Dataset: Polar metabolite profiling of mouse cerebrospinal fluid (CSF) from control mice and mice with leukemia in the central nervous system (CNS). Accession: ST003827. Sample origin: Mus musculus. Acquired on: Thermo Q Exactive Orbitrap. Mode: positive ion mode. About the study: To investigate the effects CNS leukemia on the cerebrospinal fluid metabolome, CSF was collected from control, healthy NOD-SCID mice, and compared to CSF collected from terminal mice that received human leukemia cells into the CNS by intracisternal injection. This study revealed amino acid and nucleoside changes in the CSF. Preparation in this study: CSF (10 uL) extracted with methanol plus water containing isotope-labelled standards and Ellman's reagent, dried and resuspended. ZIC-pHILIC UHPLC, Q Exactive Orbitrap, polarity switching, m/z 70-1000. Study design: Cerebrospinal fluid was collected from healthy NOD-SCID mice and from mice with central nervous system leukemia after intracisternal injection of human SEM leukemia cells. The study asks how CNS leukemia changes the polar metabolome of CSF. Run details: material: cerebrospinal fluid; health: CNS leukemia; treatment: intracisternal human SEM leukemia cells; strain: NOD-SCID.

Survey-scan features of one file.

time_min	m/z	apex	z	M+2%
3.13	80.049	3.3e5	-	-
3.13	258.116	2.2e5	-	-
3.15	237.042	2.3e6	1	34
3.15	246.169	1.4e6	1	-
3.15	402.211	1.3e6	1	-
3.15	113.107	1.3e6	-	-
3.15	164.082	9.1e5	-	-
3.15	112.039	8.7e5	-	-
3.15	498.041	7.0e5	-	-
3.15	142.086	6.7e5	-	-
3.15	150.058	6.1e5	-	-
3.15	172.096	5.5e5	-	-
3.15	329.097	5.0e5	-	-
3.15	341.043	4.6e5	-	-
3.15	189.066	3.3e5	-	-
3.15	259.092	2.9e5	-	-
3.15	462.078	2.8e5	-	-
3.18	90.055	2.3e6	-	-
3.18	184.060	1.6e6	-	-
3.18	162.112	1.1e6	-	-
3.18	312.070	1.1e6	-	-
3.18	490.109	9.5e5	1	-
3.18	355.004	5.9e5	-	-
3.18	184.084	5.0e5	-	-
3.18	187.079	4.6e5	-	-
3.18	244.014	3.4e5	-	-
3.18	253.118	3.3e5	-	-
3.18	103.955	3.3e5	-	-
3.18	250.092	3.1e5	-	-
3.18	324.118	2.4e5	-	-
3.21	233.914	2.2e6	-	-
3.21	235.912	2.1e6	-	-
3.21	335.084	1.2e6	-	-
3.21	237.911	5.0e5	-	-
3.21	86.060	4.9e5	-	-
3.21	194.092	4.1e5	-	-
3.21	325.102	3.9e5	-	-
3.21	248.112	3.9e5	-	-
3.21	270.116	3.7e5	-	-
3.21	261.060	3.6e5	-	-
3.21	220.107	3.4e5	-	-
3.21	268.175	2.2e5	-	-
3.23	199.107	2.4e6	1	-
3.23	237.086	1.8e6	-	-
3.23	159.076	1.8e6	-	-
3.23	124.063	1.0e6	-	-
3.23	253.081	9.4e5	-	-
3.23	324.064	9.3e5	-	-
3.23	192.086	8.7e5	-	-
3.23	188.091	8.4e5	-	-
3.23	216.050	4.7e5	-	-
3.23	164.067	4.6e5	-	-
3.23	254.113	3.9e5	-	-
3.23	262.201	3.0e5	-	-
3.23	339.081	3.0e5	-	-
3.23	310.102	2.4e5	-	-
3.23	248.185	2.3e5	-	-
3.26	184.108	1.6e6	-	-
3.26	196.108	1.5e6	-	-
3.26	344.097	6.6e5	-	-
3.26	428.274	4.9e5	-	-
3.26	186.112	4.5e5	-	-
3.26	306.107	4.2e5	-	-
3.26	267.144	4.1e5	-	-
3.26	174.102	3.8e5	-	-
3.26	170.117	3.5e5	-	-
3.26	186.123	2.7e5	-	-
3.26	279.144	2.3e5	-	-
3.29	283.092	2.4e6	1	-
3.29	212.102	1.5e6	-	-
3.29	240.086	1.3e6	1	-
3.29	210.039	6.5e5	-	-
3.29	256.128	5.2e5	-	-
3.29	230.102	4.8e5	-	-
3.29	137.090	3.8e5	-	-
3.29	483.076	3.1e5	-	-
3.29	252.049	2.7e5	-	-
3.29	322.055	2.4e5	-	-
3.29	261.144	2.2e5	-	-
3.29	355.144	2.0e5	-	-
3.31	314.086	7.3e5	-	-
3.31	266.122	5.6e5	-	-
3.31	284.123	3.7e5	-	-
3.31	108.044	3.5e5	-	-
3.31	265.129	3.4e5	-	-
3.31	200.164	2.6e5	-	-
3.31	357.128	2.5e5	-	-
3.34	242.113	4.4e5	-	-
3.34	154.086	3.9e5	-	-
3.34	376.258	2.6e5	-	-
3.37	140.082	8.6e5	-	-
3.37	302.123	3.5e5	-	-
3.37	215.055	2.8e5	-	-
3.39	264.125	1.7e6	-	-
3.39	430.125	9.6e5	-	-
3.39	124.087	8.5e5	-	-
3.39	311.086	8.3e5	-	-
3.39	294.098	8.0e5	-	-
3.39	327.118	7.4e5	-	-
3.39	257.065	7.3e5	-	-
3.39	149.023	5.2e5	-	-
3.39	184.181	4.0e5	-	-
3.39	303.070	4.0e5	-	-
3.39	351.144	3.7e5	-	-
3.39	325.119	3.5e5	-	-
3.39	408.166	3.1e5	-	-
3.39	412.125	3.1e5	-	-
3.39	410.145	3.0e5	-	-
3.39	152.070	2.9e5	-	-
3.39	330.117	2.7e5	-	-
3.39	299.094	2.5e5	-	-
3.39	199.060	2.2e5	-	-
3.39	173.055	1.7e5	-	-
3.42	352.140	1.6e6	-	-
3.42	353.159	1.3e6	-	-
3.42	458.129	8.7e5	-	-
3.42	457.133	5.2e5	-	-
3.42	362.124	4.2e5	-	-
3.42	505.980	3.9e5	-	-
3.42	395.124	3.2e5	-	-
3.42	397.140	2.8e5	-	-
3.42	255.033	2.7e5	-	-
3.42	341.115	2.6e5	-	-
3.42	396.130	2.5e5	-	-
3.45	88.076	2.1e6	-	-
3.45	272.060	1.0e6	-	-
3.45	325.129	8.8e5	-	-
3.45	336.128	8.7e5	-	-
3.45	300.091	8.1e5	-	-
3.45	116.070	6.9e5	-	-
3.45	258.096	6.2e5	-	-
3.45	429.101	5.6e5	-	-
3.45	127.091	5.5e5	-	-
3.45	501.168	5.4e5	-	-
3.45	322.129	5.2e5	-	-
3.45	309.098	5.2e5	-	-
3.45	365.112	4.6e5	-	-
3.45	375.108	4.0e5	-	-
3.45	106.086	4.0e5	-	-
3.45	447.103	4.0e5	-	-
3.45	426.140	3.9e5	-	-
3.45	445.159	3.0e5	-	-
3.45	413.137	2.9e5	-	-
3.45	436.341	2.4e5	-	-
3.45	313.120	2.4e5	-	-
3.47	208.081	2.2e6	-	-
3.47	279.058	1.7e6	-	-
3.47	207.073	1.3e6	-	-
3.47	430.098	9.6e5	-	-
3.47	185.159	6.6e5	-	-
3.47	285.124	5.7e5	-	-
3.47	170.044	5.2e5	-	-
3.47	292.119	5.1e5	-	-
3.47	141.004	4.1e5	-	-
3.47	167.074	4.1e5	-	-
3.47	286.139	4.1e5	-	-
3.47	337.176	4.0e5	-	-
3.47	271.063	3.4e5	-	-
3.47	415.114	3.4e5	-	-
3.47	271.128	3.1e5	-	-
3.47	136.062	3.1e5	-	-
3.47	910.846	3.1e5	-	-
3.47	313.053	3.0e5	-	-
3.47	231.133	2.8e5	-	-
3.47	138.079	2.3e5	-	-
3.47	421.316	2.0e5	-	-
3.50	113.066	1.1e6	-	-
3.50	226.118	1.0e6	-	-
3.50	192.081	6.9e5	-	-
3.50	128.083	6.4e5	-	-
3.50	261.107	3.4e5	-	-
3.50	112.050	3.1e5	-	-
3.50	127.125	2.6e5	-	-
3.50	398.108	2.5e5	-	-
3.50	289.102	2.2e5	-	-
3.53	377.161	1.9e6	-	-
3.53	211.088	1.4e6	-	-
3.53	120.068	1.3e6	-	-
3.53	154.061	8.5e5	-	-
3.53	127.081	7.3e5	-	-
3.53	422.976	6.7e5	-	-
3.53	234.077	6.6e5	-	-
3.53	241.117	5.8e5	-	-
3.53	286.102	4.7e5	-	-
3.53	210.087	4.4e5	-	-
3.53	288.069	3.5e5	-	-
3.53	116.107	3.5e5	-	-
3.53	662.019	3.4e5	-	-
3.53	371.060	3.0e5	-	-
3.53	468.033	2.6e5	-	-
3.53	188.099	2.3e5	-	-
3.55	186.089	2.3e6	-	-
3.55	185.099	1.6e6	-	-
3.55	376.165	4.3e5	-	-
3.55	476.004	4.0e5	-	-
3.55	210.092	3.3e5	-	-
3.55	263.069	2.5e5	-	-
3.58	185.100	2.0e6	-	-
3.58	169.060	2.0e6	-	-
3.58	271.109	1.8e6	1	-
